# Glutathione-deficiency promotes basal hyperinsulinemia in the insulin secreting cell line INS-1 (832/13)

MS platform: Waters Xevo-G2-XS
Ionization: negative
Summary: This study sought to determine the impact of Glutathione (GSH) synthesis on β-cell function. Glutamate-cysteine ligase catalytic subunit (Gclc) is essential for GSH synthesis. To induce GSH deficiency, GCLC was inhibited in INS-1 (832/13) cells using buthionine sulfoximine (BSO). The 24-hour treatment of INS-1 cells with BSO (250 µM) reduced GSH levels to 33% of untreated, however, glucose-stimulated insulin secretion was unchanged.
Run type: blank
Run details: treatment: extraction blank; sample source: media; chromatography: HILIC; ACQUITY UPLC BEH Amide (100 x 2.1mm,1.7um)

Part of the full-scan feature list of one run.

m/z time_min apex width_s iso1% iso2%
451.379 0.62 3.5e3 1 - -
412.350 0.62 3.2e3 1 - -
467.411 0.62 3.2e3 3 - -
583.470 0.62 3.3e4 2 38 -
299.025 0.62 2.6e4 2 20 -
895.773 0.62 2.0e4 2 - -
893.756 0.62 1.3e4 2 59 -
657.500 0.62 1.2e4 3 42 -
364.209 0.62 1.2e4 3 - -
891.745 0.62 1.0e4 2 58 -
268.236 0.62 9.3e3 3 - -
575.502 0.62 8.8e3 3 - -
611.498 0.62 7.9e3 2 - -
607.468 0.62 7.6e3 2 - -
367.226 0.62 7.1e3 3 - -
661.389 0.62 7.1e3 2 - -
513.413 0.62 6.2e3 2 - -
603.471 0.62 5.7e3 2 - -
653.471 0.62 5.7e3 3 50 -
363.250 0.62 5.6e3 3 - -
348.222 0.62 5.4e3 4 - -
477.220 0.62 5.4e3 2 - -
674.495 0.62 4.9e3 2 53 -
453.392 0.62 4.6e3 6 - -
477.346 0.62 4.2e3 3 - -
419.238 0.62 3.9e3 5 - -
573.487 0.62 3.8e3 1 - -
411.162 0.62 3.5e3 3 - -
375.249 0.62 3.4e3 4 - -
358.994 0.62 3.4e3 1 - -
897.779 0.62 3.3e3 2 - -
453.225 0.62 3.2e3 3 - -
365.267 0.63 2.3e4 3 - -
180.030 0.63 1.9e4 2 - -
349.236 0.63 1.6e4 3 - -
581.453 0.63 1.5e4 3 40 -
347.220 0.63 1.3e4 3 - -
315.255 0.63 5.9e3 2 - -
655.488 0.63 5.3e3 2 - -
335.176 0.63 4.5e3 2 - -
